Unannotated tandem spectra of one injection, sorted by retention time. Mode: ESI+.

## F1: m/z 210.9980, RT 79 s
80.9486 <126>  105.0702 <48>  123.0438 <48>  124.1197 <45>  139.0133 <108>  151.0766 <43>  179.0349 <76>  204.9146 <46>  210.9979 <999>

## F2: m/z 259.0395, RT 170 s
123.0807 <51>  126.0599 <70>  166.9459 <71>  184.9568 <38>  194.9409 <275>  194.9967 <290>  212.9519 <91>  213.0072 <999>  217.9568 <197>  231.0178 <201>  236.0242 <50>

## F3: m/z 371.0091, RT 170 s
76.9753 <54>  80.9483 <58>  121.0288 <943>  186.0674 <522>  192.9585 <161>  193.9659 <62>  207.9456 <104>  227.9712 <79>  257.9977 <207>  267.9829 <77>  273.9927 <85>  276.0089 <62>  285.9924 <624>  286.9683 <112>  299.9725 <387>  304.0030 <853>  309.1705 <51>  309.2112 <76>  314.9973 <61>  329.9827 <205>  347.9926 <999>  366.0029 <87>

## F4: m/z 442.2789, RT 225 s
114.1032 <47>  339.2144 <156>  355.2092 <999>  383.2041 <138>  442.2789 <411>

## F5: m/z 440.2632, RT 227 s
337.1979 <157>  353.1935 <999>  381.1882 <87>  440.2617 <266>

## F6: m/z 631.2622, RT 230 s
127.0327 <331>  186.1061 <637>  230.0960 <999>

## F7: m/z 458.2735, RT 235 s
109.0262 <50>  123.0060 <175>  152.0447 <140>  181.0479 <86>  182.0792 <143>  209.0791 <92>  225.0734 <355>  235.1673 <80>  236.1493 <63>  281.1365 <98>  299.1343 <151>  312.1412 <400>  353.1941 <146>  354.1900 <69>  355.2104 <79>  368.2061 <72>  371.2037 <748>  399.1981 <71>  411.2599 <57>  440.2064 <61>  440.2611 <84>  458.2728 <999>

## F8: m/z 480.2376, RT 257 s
91.0550 <98>  137.0600 <304>  145.0889 <170>  173.0835 <259>  267.1257 <404>  295.1197 <699>  320.1274 <158>  322.1439 <638>  335.1531 <166>  336.1607 <167>  364.1549 <422>  365.1613 <141>  376.1890 <96>  402.2066 <118>  404.1879 <109>  420.2181 <435>  430.2014 <124>  434.2311 <185>  446.2323 <93>  448.2116 <999>  462.2254 <104>  480.2367 <864>

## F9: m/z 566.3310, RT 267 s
269.1753 <39>  463.2665 <175>  479.2617 <999>  507.2560 <52>  566.3304 <164>

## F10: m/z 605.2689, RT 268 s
185.0422 <31>  331.1003 <59>  457.2043 <430>  471.2204 <73>  487.2200 <32>  518.3179 <62>  551.2822 <87>  567.2768 <107>  569.2937 <999>  605.2667 <832>

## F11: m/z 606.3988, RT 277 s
104.1075 <35>  184.0740 <44>  501.3197 <30>  503.3345 <198>  519.3297 <999>  529.3140 <150>  547.3250 <201>  606.3966 <314>

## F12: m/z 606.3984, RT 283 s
104.1075 <39>  236.1494 <36>  371.1298 <59>  501.3171 <65>  503.3346 <237>  519.3295 <999>  529.3156 <185>  547.3254 <217>  606.3979 <294>

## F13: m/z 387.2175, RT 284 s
270.7879 <18>  337.1786 <20>  343.2245 <35>  355.1881 <551>  355.2856 <18>  369.1680 <41>  369.2072 <28>  387.2161 <999>

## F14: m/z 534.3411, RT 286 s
104.1076 <53>  184.0735 <73>  262.9237 <31>  335.1456 <33>  431.2768 <166>  447.2720 <999>  457.2552 <163>  475.2670 <135>  534.3408 <354>

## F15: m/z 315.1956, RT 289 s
79.0548 <91>  81.0706 <220>  91.0546 <74>  93.0705 <106>  95.0861 <176>  105.0703 <126>  107.0496 <144>  107.0859 <116>  109.1016 <166>  117.0704 <100>  119.0859 <90>  121.1014 <84>  123.1171 <999>  131.0858 <94>  143.0860 <74>  145.1011 <82>  149.1325 <78>  161.0745 <80>  179.0707 <82>  251.1799 <110>  269.1894 <143>  297.1851 <273>

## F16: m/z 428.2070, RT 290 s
130.0650 <18>  158.0601 <60>  224.1059 <18>  247.0854 <35>  274.1009 <18>  275.0790 <377>  275.1064 <19>  276.0850 <31>  300.0846 <48>  312.1206 <19>  340.1176 <37>  341.1233 <18>  342.1317 <59>  382.1990 <191>  387.1747 <34>  400.2107 <22>  410.1955 <545>  428.2040 <999>

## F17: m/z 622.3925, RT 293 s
86.0969 <50>  104.1074 <262>  184.0735 <319>  337.1982 <43>  353.1949 <58>  433.2557 <102>  449.2519 <139>  461.2870 <55>  501.3176 <41>  517.3138 <184>  519.3304 <94>  535.3246 <999>  545.3090 <168>  563.3180 <49>  622.3921 <473>

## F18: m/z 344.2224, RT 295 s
81.0705 <172>  93.0704 <151>  95.0863 <99>  96.0449 <149>  98.0606 <318>  105.0703 <165>  107.0860 <166>  109.1016 <240>  110.0605 <114>  124.0759 <188>  126.0551 <314>  131.0861 <115>  136.0758 <105>  143.0855 <129>  145.1014 <119>  147.1168 <118>  152.0711 <229>  173.1328 <133>  200.1068 <115>  208.0973 <274>  240.1400 <107>  344.2264 <999>

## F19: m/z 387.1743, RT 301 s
105.0705 <345>  198.8343 <54>  263.1252 <99>  351.1588 <113>  355.1883 <472>  369.1678 <796>  369.2109 <103>  374.0601 <58>  387.1781 <999>

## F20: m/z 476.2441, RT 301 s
155.8692 <37>  159.0682 <85>  165.0547 <48>  199.2139 <41>  266.1903 <41>  294.1862 <55>  312.1971 <132>  323.0812 <59>  323.1143 <189>  356.9519 <45>  476.2448 <999>

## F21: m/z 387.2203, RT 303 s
105.0707 <97>  210.8324 <37>  355.1894 <426>  365.9511 <37>  369.1674 <332>  369.2053 <62>  387.2151 <999>

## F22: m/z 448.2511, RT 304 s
91.0548 <30>  119.0495 <20>  130.0650 <8>  137.0598 <96>  145.0888 <25>  158.0604 <11>  159.0680 <42>  160.0757 <9>  173.0838 <47>  198.1286 <7>  210.0916 <46>  226.1227 <207>  266.1906 <27>  267.1255 <31>  280.1700 <11>  294.1849 <21>  295.1205 <63>  312.1959 <111>  362.1736 <9>  402.2428 <22>  420.2527 <9>  448.2486 <999>

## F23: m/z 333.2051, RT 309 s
79.0549 <133>  81.0705 <180>  91.0550 <140>  93.0705 <349>  95.0860 <136>  99.0444 <100>  105.0704 <147>  107.0496 <121>  107.0859 <271>  109.1014 <191>  111.0446 <190>  119.0857 <107>  123.1170 <245>  131.0856 <101>  135.0807 <140>  149.0965 <97>  157.1014 <93>  163.0752 <96>  185.0960 <100>  297.1846 <113>  315.1946 <154>  333.2036 <999>

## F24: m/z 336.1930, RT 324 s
79.0548 <47>  90.9775 <75>  93.0706 <105>  95.0861 <139>  105.0702 <54>  107.0863 <51>  109.1016 <59>  119.0860 <72>  159.1171 <70>  336.1918 <999>

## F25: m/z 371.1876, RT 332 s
221.1149 <265>  235.1307 <45>  335.2193 <999>  339.1569 <205>  371.1853 <239>

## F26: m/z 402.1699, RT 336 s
114.8936 <29>  238.0534 <85>  239.0615 <267>  265.2819 <36>  267.0564 <237>  277.7749 <31>  283.2640 <66>  292.0645 <87>  304.0955 <38>  306.1161 <72>  311.8189 <34>  318.1165 <131>  332.0958 <106>  334.1109 <240>  346.1116 <91>  356.1617 <70>  370.1689 <52>  374.1784 <646>  402.1717 <999>

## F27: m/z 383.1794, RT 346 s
81.0703 <72>  161.1879 <55>  164.2133 <53>  229.1464 <108>  230.1502 <234>  267.1146 <55>  276.9467 <52>  307.1694 <65>  323.2001 <69>  347.2197 <72>  351.1567 <595>  383.1801 <999>

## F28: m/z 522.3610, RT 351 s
86.0971 <96>  125.0000 <44>  144.1021 <111>  184.0735 <808>  236.1494 <999>  504.3691 <326>

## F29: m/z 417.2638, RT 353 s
80.9487 <95>  200.8098 <29>  217.1059 <39>  227.0652 <50>  309.1779 <32>  357.2038 <461>  376.1585 <42>  381.2041 <150>  385.1995 <65>  417.2650 <999>

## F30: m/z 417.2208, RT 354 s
264.1360 <45>  357.2039 <999>  417.2224 <177>

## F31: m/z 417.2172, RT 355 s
105.0702 <43>  106.0743 <36>  119.0860 <40>  263.1310 <141>  264.1341 <221>  309.2946 <46>  324.6747 <35>  357.2039 <999>  385.1976 <52>

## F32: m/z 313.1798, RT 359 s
81.0707 <156>  95.0861 <222>  105.0703 <155>  109.1016 <152>  119.0861 <118>  131.0858 <544>  145.1014 <149>  155.0856 <119>  159.1167 <148>  169.1010 <119>  173.1327 <999>  174.1404 <263>  197.1335 <117>  207.1166 <118>  225.0916 <147>  239.1792 <178>  249.1639 <128>  253.1223 <140>  267.1743 <502>  285.1848 <128>  295.1690 <586>  313.1777 <619>

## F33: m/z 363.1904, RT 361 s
90.9772 <286>  103.9844 <10>  158.9641 <159>  169.1005 <11>  172.0474 <25>  225.0855 <17>  226.9506 <56>  253.0819 <68>  335.3279 <12>  345.1793 <101>  363.1906 <999>

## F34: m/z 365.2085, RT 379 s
97.9455 <68>  110.0130 <74>  147.1885 <74>  234.8339 <82>  243.9554 <81>  314.7586 <71>  347.2581 <515>  365.2097 <999>

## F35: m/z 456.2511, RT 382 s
86.0524 <7>  133.0870 <9>  157.8714 <10>  168.1965 <9>  184.8890 <21>  248.1047 <25>  252.8778 <21>  265.1079 <24>  359.4041 <9>  383.1830 <111>  387.1806 <18>  415.2089 <231>  456.2509 <999>

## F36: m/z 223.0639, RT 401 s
87.8870 <164>  112.9673 <433>  140.9618 <635>  158.9723 <280>  192.9456 <163>  195.0997 <174>  209.0119 <297>  223.0638 <999>

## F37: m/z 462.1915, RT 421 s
238.0539 <78>  239.0610 <116>  267.0557 <139>  292.0635 <63>  306.1166 <37>  309.0560 <88>  318.1143 <63>  332.0943 <52>  334.1104 <171>  346.1117 <65>  374.1784 <493>  402.1734 <999>

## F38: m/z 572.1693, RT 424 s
339.0857 <46>  340.0924 <289>  474.2013 <35>  492.2122 <999>  572.1689 <515>

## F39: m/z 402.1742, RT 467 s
135.1171 <20>  238.0539 <41>  239.0616 <142>  240.0696 <31>  252.0688 <26>  267.0555 <158>  290.0847 <40>  292.0643 <168>  292.0959 <28>  297.1578 <21>  304.0997 <23>  306.1159 <25>  316.0989 <26>  318.0795 <22>  318.1157 <48>  330.1170 <22>  332.0948 <126>  333.1034 <56>  334.1107 <107>  346.1121 <37>  374.1788 <396>  402.1736 <999>

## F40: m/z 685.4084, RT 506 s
285.9649 <20>  339.1934 <44>  351.1931 <51>  635.3728 <31>  653.3815 <144>  667.3959 <174>  685.4080 <999>

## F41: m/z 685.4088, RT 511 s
163.0133 <41>  207.1676 <39>  298.3431 <42>  351.1936 <50>  376.7563 <44>  653.3780 <210>  667.3924 <177>  685.4066 <999>

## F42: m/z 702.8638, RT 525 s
90.9772 <375>  158.9642 <517>  226.9516 <999>  294.9405 <35>  362.9266 <173>  430.9109 <43>

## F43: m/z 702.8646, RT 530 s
90.9771 <398>  158.9641 <464>  226.9514 <999>  294.9395 <38>  362.9264 <160>

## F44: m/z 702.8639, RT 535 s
90.9772 <392>  158.9642 <516>  226.9515 <999>  294.9391 <53>  362.9264 <168>

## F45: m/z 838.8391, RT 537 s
90.9771 <321>  158.9641 <465>  226.9516 <999>  294.9406 <63>  362.9261 <249>  430.9134 <165>

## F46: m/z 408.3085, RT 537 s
81.0191 <874>  94.0268 <417>  108.0425 <94>  122.0578 <75>  136.0734 <121>  150.0892 <154>  164.1044 <216>  165.1125 <32>  178.1200 <164>  192.1365 <117>  206.1162 <34>  206.1515 <170>  220.1686 <35>  221.1752 <219>  236.1627 <81>  248.1628 <109>  250.1777 <999>  266.1719 <270>  406.2930 <36>

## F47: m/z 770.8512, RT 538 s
90.9772 <349>  158.9641 <474>  226.9514 <999>  294.9382 <36>  362.9270 <179>  430.9123 <79>

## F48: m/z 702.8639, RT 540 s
90.9772 <396>  158.9642 <501>  226.9516 <999>  362.9269 <163>  430.9132 <38>

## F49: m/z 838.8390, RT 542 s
90.9772 <306>  158.9642 <451>  226.9515 <999>  294.9401 <38>  362.9267 <215>  430.9135 <174>

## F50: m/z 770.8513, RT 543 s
90.9772 <372>  158.9642 <479>  226.9514 <999>  294.9395 <36>  362.9267 <174>  430.9144 <74>

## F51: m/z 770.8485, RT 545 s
90.9772 <307>  158.9642 <448>  226.9515 <999>  362.9264 <233>  430.9119 <110>

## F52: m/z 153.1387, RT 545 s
79.9972 <13>  88.0048 <6>  89.0025 <144>  98.0078 <40>  100.0140 <6>  101.0111 <14>  112.0183 <32>  117.9599 <48>  118.9678 <8>  135.9704 <26>  140.9761 <16>  153.1387 <999>

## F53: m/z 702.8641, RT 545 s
90.9772 <346>  158.9642 <501>  226.9516 <999>  294.9396 <47>  362.9261 <176>  430.9120 <32>

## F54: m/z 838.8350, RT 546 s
90.9771 <298>  158.9641 <402>  226.9515 <999>  294.9391 <44>  362.9261 <230>  430.9134 <187>  498.8999 <35>

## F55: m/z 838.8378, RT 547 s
90.9772 <314>  158.9642 <509>  226.9515 <999>  294.9395 <45>  362.9261 <251>  430.9135 <218>

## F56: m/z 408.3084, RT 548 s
81.0191 <980>  94.0268 <407>  95.0348 <37>  108.0423 <100>  122.0580 <85>  136.0736 <125>  150.0892 <205>  164.1047 <186>  178.1204 <240>  192.1361 <165>  206.1514 <177>  220.1668 <52>  221.1745 <242>  236.1616 <79>  248.1632 <71>  250.1778 <999>  266.1725 <169>  362.3014 <35>

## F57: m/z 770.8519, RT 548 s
90.9771 <313>  158.9641 <452>  226.9514 <999>  362.9261 <172>  430.9135 <57>

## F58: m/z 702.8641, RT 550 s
90.9772 <369>  158.9642 <507>  226.9516 <999>  294.9394 <35>  362.9267 <186>  430.9152 <47>

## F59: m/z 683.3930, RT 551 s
145.0258 <36>  147.0418 <37>  337.1777 <159>  431.2180 <47>  535.7795 <42>  633.3494 <53>  635.5153 <44>  637.3867 <191>  647.3638 <44>  651.3647 <344>  665.3770 <126>  683.3929 <999>

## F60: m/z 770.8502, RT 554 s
90.9772 <379>  158.9642 <487>  226.9517 <999>  362.9271 <186>  430.9116 <97>

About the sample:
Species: Stachytarpheta cayennensis
MS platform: Q Exactive
This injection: material: plant; method: C18 reverse phase, positive mode, Q Exactive; latitude and longitude as deposited: 21.64 N, 158.07 W; extract: methanol-water (4:1)
Project: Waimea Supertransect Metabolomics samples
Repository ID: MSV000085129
